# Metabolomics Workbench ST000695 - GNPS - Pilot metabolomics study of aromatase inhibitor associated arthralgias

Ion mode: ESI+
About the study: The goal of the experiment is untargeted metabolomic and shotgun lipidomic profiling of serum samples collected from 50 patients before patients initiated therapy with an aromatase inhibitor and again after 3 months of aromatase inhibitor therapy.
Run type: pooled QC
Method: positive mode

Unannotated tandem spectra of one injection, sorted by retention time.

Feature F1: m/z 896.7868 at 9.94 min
(261.2215, 4)
(573.4871, 5)
(574.4906, 5)
(575.4982, 7)
(596.4725, 12)
(597.4827, 33)
(598.4893, 73)
(599.4947, 100)
(600.5052, 62)
(601.5095, 74)
(602.5228, 7)
(603.5217, 8)
(861.7183, 10)
(879.7322, 97)

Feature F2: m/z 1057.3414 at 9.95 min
(221.0844, 36)
(222.0853, 16)
(281.0515, 49)
(282.0521, 28)
(283.0493, 21)
(295.1030, 13)
(341.0174, 16)
(342.0186, 13)
(355.0703, 100)
(356.0714, 81)
(357.0685, 69)
(358.0680, 24)
(429.0887, 44)
(430.0899, 46)
(431.0871, 40)
(432.0873, 23)
(503.1071, 28)
(504.1079, 39)
(505.1055, 40)
(506.1054, 27)
(579.1245, 11)
(1040.2651, 48)

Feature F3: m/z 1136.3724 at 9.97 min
(97.0787, 3)
(100.1127, 6)
(310.2256, 3)
(798.6501, 2)
(799.6774, 2)
(823.6882, 5)
(824.6776, 4)
(851.6826, 2)
(873.6965, 2)
(899.6992, 2)
(900.7085, 1)
(900.7329, 4)
(1102.1718, 32)
(1119.2151, 4)
(1136.3682, 100)

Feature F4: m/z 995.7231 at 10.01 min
(116.9689, 5)
(195.0362, 100)
(648.5126, 5)
(649.5154, 10)
(650.5195, 24)

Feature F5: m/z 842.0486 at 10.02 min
(184.0728, 16)
(507.4459, 100)
(509.4522, 74)
(519.4427, 18)
(521.4511, 84)
(523.4662, 25)
(533.4707, 18)
(535.4643, 18)
(545.4503, 23)
(547.4667, 51)
(552.5052, 14)
(561.4589, 21)
(561.4891, 59)
(575.5046, 69)
(575.5313, 19)
(577.5156, 19)
(591.3547, 15)
(603.5186, 22)
(629.0121, 40)
(629.9971, 70)
(630.0188, 15)
(824.0117, 23)

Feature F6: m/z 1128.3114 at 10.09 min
(147.0667, 2)
(207.0332, 4)
(221.0852, 14)
(267.0004, 2)
(281.0519, 17)
(295.1044, 10)
(299.0632, 4)
(341.0186, 11)
(355.0697, 33)
(359.0288, 2)
(369.1230, 8)
(400.9851, 2)
(415.0373, 7)
(429.0880, 38)
(489.0561, 3)
(503.1072, 24)
(577.1258, 9)
(651.1442, 5)
(1095.2517, 3)
(1111.2859, 22)
(1124.6805, 5)
(1128.3083, 100)

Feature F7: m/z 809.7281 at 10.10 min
(59.0643, 10)
(184.0737, 1)
(509.4462, 1)
(510.4539, 1)
(511.4621, 1)
(535.4603, 1)
(536.4743, 1)
(537.4877, 1)
(538.4800, 1)
(550.4865, 1)
(809.7289, 100)

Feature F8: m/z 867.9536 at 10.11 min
(523.4682, 46)
(550.4702, 27)
(551.4958, 22)
(563.7946, 79)
(564.7873, 20)
(564.8102, 40)
(565.7975, 29)
(567.4749, 20)
(577.5086, 29)
(578.5167, 26)
(578.5333, 21)
(579.5226, 91)
(579.5540, 21)
(580.5251, 100)
(580.5565, 19)
(593.5007, 25)
(606.5366, 21)
(611.8727, 27)
(611.8942, 18)
(612.8857, 50)
(809.5740, 26)
(850.7684, 19)

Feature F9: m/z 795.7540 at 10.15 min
(494.4264, 7)
(495.4393, 52)
(496.4431, 77)
(521.4552, 59)
(522.4581, 100)
(523.4700, 17)
(524.4738, 33)
(549.4859, 29)
(550.4899, 67)
(551.5003, 5)
(552.5036, 11)
(577.5171, 26)
(578.5208, 72)
(606.5483, 6)
(778.6918, 4)

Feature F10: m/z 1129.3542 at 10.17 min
(207.0322, 7)
(221.0846, 31)
(222.0852, 7)
(281.0514, 36)
(282.0519, 12)
(295.1034, 16)
(296.1046, 6)
(341.0175, 19)
(342.0189, 8)
(355.0702, 98)
(356.0717, 48)
(369.1223, 10)
(415.0370, 10)
(429.0885, 100)
(430.0895, 63)
(503.1062, 30)
(504.1064, 25)
(577.1242, 8)
(578.1249, 9)
(652.1418, 6)
(1112.2828, 42)
(1125.6775, 7)

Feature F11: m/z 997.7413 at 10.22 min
(195.0361, 75)
(575.5015, 4)
(937.7278, 4)
(980.6738, 10)
(997.7466, 100)

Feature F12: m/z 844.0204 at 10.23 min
(184.0732, 7)
(509.4541, 100)
(523.4709, 49)
(544.5455, 94)
(546.5757, 9)
(551.4864, 6)
(551.5004, 18)
(786.5939, 21)
(826.8042, 22)

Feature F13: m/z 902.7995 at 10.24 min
(263.2373, 1)
(337.2751, 1)
(525.4651, 1)
(549.4871, 1)
(573.4827, 5)
(575.4977, 6)
(577.0701, 1)
(577.5133, 4)
(599.4982, 6)
(600.5023, 2)
(601.5125, 9)
(602.5132, 8)
(603.5233, 11)
(604.5273, 9)
(605.5306, 6)
(837.7375, 1)
(855.7346, 3)
(867.8327, 3)
(884.8352, 1)
(885.7661, 7)
(885.8375, 1)
(902.7922, 100)

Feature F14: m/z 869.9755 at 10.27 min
(184.0770, 34)
(261.2257, 22)
(266.2785, 13)
(495.4352, 18)
(509.4570, 99)
(521.4584, 19)
(523.4595, 66)
(535.4656, 57)
(537.4827, 48)
(537.4933, 19)
(548.4865, 13)
(549.4958, 100)
(551.4991, 26)
(563.5214, 13)
(570.5610, 36)
(573.4861, 82)
(577.5065, 17)
(591.5353, 20)
(596.4876, 97)
(597.4912, 13)
(598.6060, 47)
(601.5170, 14)

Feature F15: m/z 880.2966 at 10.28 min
(184.0779, 5)
(575.4811, 5)
(575.5085, 7)
(576.5214, 5)
(577.5312, 8)
(596.4774, 6)
(597.4702, 8)
(597.5092, 7)
(598.4852, 9)
(599.5101, 6)
(600.5101, 5)
(602.4969, 5)
(621.4931, 10)
(877.7183, 100)
(877.8829, 12)

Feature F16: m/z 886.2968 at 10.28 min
(264.2719, 6)
(563.4998, 14)
(564.5031, 36)
(565.5128, 17)
(575.4999, 6)
(577.5060, 7)
(581.8401, 53)
(587.5003, 11)
(588.5280, 5)
(589.5161, 41)
(599.4992, 19)
(599.5225, 6)
(601.5207, 12)
(606.6180, 5)
(612.5061, 9)
(613.8898, 36)
(625.5039, 6)
(867.8352, 32)
(868.7291, 5)
(868.8361, 30)
(869.7568, 22)
(886.2917, 100)

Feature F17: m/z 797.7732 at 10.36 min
(495.4401, 9)
(496.4437, 15)
(523.4714, 61)
(524.4746, 100)
(551.5024, 25)
(552.5060, 59)
(579.5317, 4)
(580.5382, 12)

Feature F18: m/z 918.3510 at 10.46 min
(612.8854, 27)
(613.8896, 100)
(614.8981, 26)
(918.3485, 66)

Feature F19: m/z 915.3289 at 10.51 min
(609.8657, 4)
(610.8730, 48)
(611.8801, 51)
(612.8851, 31)
(613.8899, 11)
(915.3317, 100)

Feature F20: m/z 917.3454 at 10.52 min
(611.8788, 11)
(612.8840, 98)
(613.8917, 66)
(614.8932, 7)
(917.3425, 100)

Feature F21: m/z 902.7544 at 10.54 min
(577.5153, 7)
(578.5220, 12)
(579.5260, 11)
(599.5030, 7)
(600.5073, 25)
(601.5157, 54)
(602.5224, 89)
(603.5268, 100)
(604.5381, 70)
(605.5414, 74)
(606.5528, 7)
(607.5581, 8)
(628.5387, 12)
(629.5416, 16)
(867.7699, 7)
(885.7819, 52)
(899.9042, 5)

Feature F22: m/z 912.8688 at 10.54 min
(264.2688, 13)
(287.2372, 7)
(565.5147, 7)
(591.5325, 82)
(599.5020, 5)
(601.5144, 6)
(602.5276, 6)
(603.5284, 10)
(605.5425, 6)
(608.8553, 13)
(609.8672, 13)
(610.8721, 12)
(611.8806, 7)
(613.5186, 17)
(614.6226, 15)
(615.5331, 6)
(625.5194, 20)
(630.6227, 9)
(632.6344, 7)
(639.5361, 6)
(894.8612, 100)
(895.7734, 20)

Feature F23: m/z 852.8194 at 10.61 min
(550.4907, 6)
(551.5025, 28)
(552.5067, 66)
(553.5096, 65)
(577.5194, 34)
(578.5221, 93)
(579.5244, 100)
(607.5566, 4)

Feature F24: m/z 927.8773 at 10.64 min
(203.1790, 7)
(269.2263, 6)
(287.2366, 11)
(288.2403, 6)
(339.2897, 6)
(341.3053, 6)
(578.5215, 4)
(603.5323, 5)
(604.5338, 9)
(605.5488, 55)
(606.5530, 100)
(625.5180, 16)
(626.5211, 34)
(627.5326, 18)
(628.5360, 40)
(654.5508, 7)
(910.7904, 36)

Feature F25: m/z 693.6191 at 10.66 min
(369.3513, 26)
(370.3559, 76)
(371.3597, 100)
(372.3622, 37)
(693.6288, 42)

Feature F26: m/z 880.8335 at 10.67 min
(577.5154, 11)
(578.5193, 41)
(579.5244, 78)
(580.5300, 100)
(581.5309, 65)
(582.5438, 9)
(583.5471, 5)
(604.5347, 15)
(605.5408, 43)
(606.5442, 66)
(607.5471, 46)
(863.7836, 6)

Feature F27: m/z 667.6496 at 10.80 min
(369.3513, 75)
(370.3546, 100)

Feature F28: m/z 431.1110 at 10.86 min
(116.9684, 15)
(195.0365, 67)
(237.0842, 100)
(431.1107, 8)

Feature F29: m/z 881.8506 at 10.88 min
(551.5029, 10)
(552.5069, 17)
(577.5159, 8)
(578.5220, 45)
(579.5261, 90)
(580.5322, 100)
(581.5406, 75)
(582.5442, 57)
(605.5502, 8)
(606.5532, 39)
(607.5573, 95)
(608.5624, 99)
(864.7982, 4)

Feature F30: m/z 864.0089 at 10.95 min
(563.5422, 46)
(564.5416, 95)
(577.5178, 14)
(578.5176, 23)
(589.5583, 46)
(590.5568, 100)
(604.5386, 7)
(846.7969, 31)

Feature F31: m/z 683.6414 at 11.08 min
(59.0637, 26)
(161.1394, 7)
(195.0348, 33)
(218.1993, 8)
(221.0889, 10)
(237.0806, 4)
(244.2188, 5)
(341.0121, 27)
(369.3514, 20)
(370.3570, 34)
(383.3667, 60)
(384.3665, 72)
(384.3819, 17)
(389.0825, 5)
(429.0939, 21)
(498.2767, 8)
(610.4098, 8)
(623.3160, 9)
(665.6674, 3)
(666.4542, 24)
(666.4887, 15)
(683.6394, 100)

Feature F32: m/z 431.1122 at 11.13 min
(116.9684, 15)
(195.0364, 70)
(237.0831, 100)
(431.1100, 10)

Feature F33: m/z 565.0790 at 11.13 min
(195.0358, 25)
(310.9979, 5)
(329.0051, 13)
(371.0542, 100)
(565.0829, 10)

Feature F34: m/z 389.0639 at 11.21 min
(116.9686, 26)
(195.0364, 100)
(371.0536, 21)
(389.0639, 7)

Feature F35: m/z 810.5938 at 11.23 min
(184.0742, 10)
(369.3436, 1)
(370.3537, 1)
(523.4576, 1)
(523.4752, 2)
(537.4842, 6)
(551.4992, 3)
(565.5096, 1)
(627.5248, 1)
(750.5679, 2)
(751.5125, 1)
(751.5422, 1)
(793.7019, 1)
(793.7845, 1)
(808.0177, 1)
(810.5957, 100)

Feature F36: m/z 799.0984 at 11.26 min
(217.0183, 55)
(411.0463, 100)
(587.0620, 5)
(605.0726, 28)
(799.0989, 14)

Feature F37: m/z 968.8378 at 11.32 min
(575.5012, 6)
(577.5182, 11)
(599.5052, 8)
(601.5159, 11)
(603.5327, 8)
(605.5514, 9)
(633.5785, 7)
(635.5955, 13)
(661.6132, 15)
(669.6160, 55)
(671.6294, 100)
(951.8663, 41)

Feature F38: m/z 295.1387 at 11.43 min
(116.9685, 47)
(134.9789, 6)
(195.0363, 85)
(237.0832, 100)
(295.1352, 4)

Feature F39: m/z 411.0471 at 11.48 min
(195.0360, 14)
(217.0180, 100)
(411.0453, 22)

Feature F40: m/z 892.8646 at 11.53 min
(563.5366, 5)
(565.5511, 3)
(577.5189, 14)
(591.5700, 27)
(593.5840, 80)
(605.5450, 9)
(619.6003, 84)
(621.6158, 12)
(647.6288, 13)
(827.6533, 8)
(857.7148, 6)
(875.8431, 18)
(892.8631, 100)

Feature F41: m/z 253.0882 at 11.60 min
(59.0637, 40)
(116.9688, 63)
(134.9791, 5)
(195.0364, 100)
(253.0892, 12)

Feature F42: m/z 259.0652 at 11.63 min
(57.9377, 2)
(98.9595, 2)
(98.9748, 3)
(116.9467, 2)
(116.9804, 1)
(155.9913, 2)
(157.9745, 12)
(158.0142, 9)
(174.0156, 1)
(175.9843, 1)
(175.9930, 1)
(176.0246, 1)
(176.9912, 1)
(181.9769, 1)
(198.9575, 2)
(199.0038, 4)
(200.9470, 2)
(217.0239, 4)
(218.0192, 11)
(242.1382, 1)
(242.1864, 3)
(259.0655, 100)

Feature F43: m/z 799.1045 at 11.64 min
(217.0171, 54)
(411.0452, 100)
(587.0623, 5)
(605.0713, 34)
(799.0978, 14)

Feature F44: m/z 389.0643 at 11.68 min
(116.9687, 25)
(195.0362, 100)
(371.0538, 19)
(389.0645, 6)

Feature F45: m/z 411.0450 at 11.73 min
(195.0357, 13)
(217.0179, 100)
(411.0459, 20)

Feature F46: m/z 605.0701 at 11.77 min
(217.0179, 100)
(411.0473, 94)
(605.0719, 12)

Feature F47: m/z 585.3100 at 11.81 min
(116.9685, 8)
(195.0360, 100)
(373.0664, 4)
(391.0716, 4)
(550.4891, 8)
(585.3121, 26)

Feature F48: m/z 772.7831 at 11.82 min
(125.1331, 3)
(184.0733, 10)
(279.2303, 6)
(293.2441, 4)
(298.2783, 3)
(475.5219, 48)
(492.5424, 6)
(571.6154, 4)
(585.6440, 4)
(690.5602, 3)
(755.5830, 4)
(755.7581, 80)
(772.7877, 100)

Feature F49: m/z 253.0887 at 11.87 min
(59.0635, 42)
(116.9686, 66)
(134.9787, 5)
(195.0362, 100)
(253.0893, 12)

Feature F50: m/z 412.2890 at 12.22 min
(59.0522, 13)
(87.0456, 14)
(100.1137, 6)
(117.0918, 7)
(175.1323, 9)
(195.0353, 18)
(196.0388, 10)
(203.1278, 5)
(217.0178, 100)
(218.0210, 99)
(232.9826, 16)
(233.1737, 6)
(250.9927, 6)
(293.0028, 18)
(310.9754, 25)
(311.0132, 6)
(352.0437, 13)
(367.2682, 9)
(371.1590, 7)
(395.2635, 77)
(395.3925, 5)

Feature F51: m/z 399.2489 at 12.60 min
(59.0639, 7)
(173.0956, 7)
(195.0350, 5)
(199.0737, 8)
(217.0175, 24)
(256.9649, 7)
(296.2952, 12)
(299.1628, 15)
(338.9543, 74)
(339.1509, 5)
(340.9507, 6)
(356.9716, 3)
(381.3119, 20)
(382.2500, 4)
(382.3682, 7)
(399.2480, 100)

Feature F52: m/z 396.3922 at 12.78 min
(59.0633, 100)
(71.0888, 4)
(101.0607, 42)
(149.0236, 77)
(217.1421, 5)
(249.0764, 8)
(261.1500, 7)
(325.2219, 13)
(343.2299, 10)
(351.2361, 10)
(361.2090, 5)
(378.1911, 13)
(379.2182, 52)
(379.2499, 32)
(396.3943, 44)

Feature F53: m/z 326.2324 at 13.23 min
(59.0524, 22)
(59.0616, 4)
(95.0890, 5)
(116.9651, 5)
(117.0926, 13)
(147.1178, 5)
(175.1325, 5)
(181.0122, 12)
(193.1469, 5)
(195.0366, 5)
(215.1779, 7)
(233.1838, 5)
(240.1596, 10)
(251.1306, 5)
(251.1838, 6)
(251.2028, 21)
(265.9895, 5)
(280.2243, 12)
(291.1873, 10)
(308.2321, 4)
(309.2272, 100)
(326.2346, 89)

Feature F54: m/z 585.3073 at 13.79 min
(116.9689, 10)
(195.0366, 100)
(373.0589, 6)
(391.0711, 5)
(550.4822, 7)
(585.3137, 34)

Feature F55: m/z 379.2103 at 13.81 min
(76.0411, 4)
(215.1782, 8)
(217.0187, 24)
(233.1902, 13)
(251.2010, 28)
(269.2094, 4)
(280.2277, 8)
(308.2217, 26)
(318.9722, 8)
(326.2326, 98)
(344.2436, 31)
(362.2536, 100)
(379.2088, 5)

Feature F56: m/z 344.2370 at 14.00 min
(215.0258, 7)
(233.0377, 5)
(251.0468, 4)
(326.2343, 10)
(327.0111, 5)
(327.0791, 100)
(327.1975, 13)
(344.2368, 11)

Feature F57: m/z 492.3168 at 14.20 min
(251.0468, 25)
(307.1082, 34)
(363.1711, 81)
(407.2202, 8)
(419.2343, 53)
(457.3350, 4)
(475.2956, 100)
(492.3224, 30)

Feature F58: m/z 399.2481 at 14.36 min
(59.0641, 10)
(173.0982, 8)
(195.0373, 6)
(199.0737, 17)
(217.0184, 26)
(256.9662, 10)
(278.9281, 4)
(296.3025, 14)
(299.1620, 20)
(338.9579, 100)
(339.1511, 4)
(340.3574, 7)
(363.3065, 6)
(381.2399, 4)
(381.3144, 20)
(382.3683, 10)
(382.3949, 5)
(399.2473, 81)

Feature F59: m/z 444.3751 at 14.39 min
(59.0634, 57)
(121.0659, 5)
(133.0817, 7)
(165.0910, 6)
(185.1147, 9)
(250.1767, 19)
(279.9220, 4)
(315.1808, 46)
(315.2572, 7)
(347.3211, 9)
(362.1814, 4)
(381.3004, 4)
(384.0215, 5)
(384.1304, 5)
(384.2223, 20)
(409.3816, 6)
(426.2812, 5)
(426.3054, 5)
(427.2457, 7)
(427.3102, 71)
(427.3723, 13)
(444.3807, 100)

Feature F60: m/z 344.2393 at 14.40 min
(152.0632, 4)
(153.0711, 4)
(215.0261, 7)
(233.0357, 5)
(251.0451, 4)
(326.2356, 10)
(327.0123, 4)
(327.0783, 100)
(327.1991, 12)

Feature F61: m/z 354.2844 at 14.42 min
(59.0524, 34)
(87.0469, 24)
(103.0763, 35)
(117.0900, 12)
(175.1346, 41)
(195.0353, 9)
(203.1289, 10)
(208.8866, 11)
(210.8654, 15)
(232.9788, 6)
(273.2543, 15)
(276.9349, 12)
(279.1516, 9)
(294.0037, 8)
(295.1939, 11)
(309.2250, 19)
(312.9747, 62)
(319.1936, 7)
(319.2651, 9)
(336.1765, 10)
(337.2214, 100)
(354.2832, 91)

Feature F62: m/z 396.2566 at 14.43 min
(59.0634, 100)
(71.0877, 5)
(101.0620, 28)
(149.0243, 62)
(217.1427, 9)
(249.0723, 7)
(261.1501, 12)
(268.1974, 7)
(274.9485, 7)
(291.9714, 5)
(325.2230, 6)
(335.9664, 6)
(336.1447, 5)
(351.2359, 8)
(355.0163, 9)
(361.2160, 8)
(361.2450, 11)
(378.1875, 6)
(379.2155, 42)
(379.2496, 40)
(379.2844, 5)
(396.2585, 95)

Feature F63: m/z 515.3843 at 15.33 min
(59.0628, 12)
(116.9664, 3)
(195.0366, 16)
(217.0189, 7)
(237.0818, 15)
(238.9992, 15)
(239.0934, 3)
(321.1699, 2)
(321.2129, 2)
(321.2456, 7)
(437.2094, 3)
(454.9552, 3)
(454.9723, 11)
(455.0055, 29)
(455.0858, 2)
(455.1234, 4)
(455.2172, 7)
(455.2393, 2)
(457.1075, 8)
(498.2752, 2)
(498.4620, 9)
(515.3824, 100)
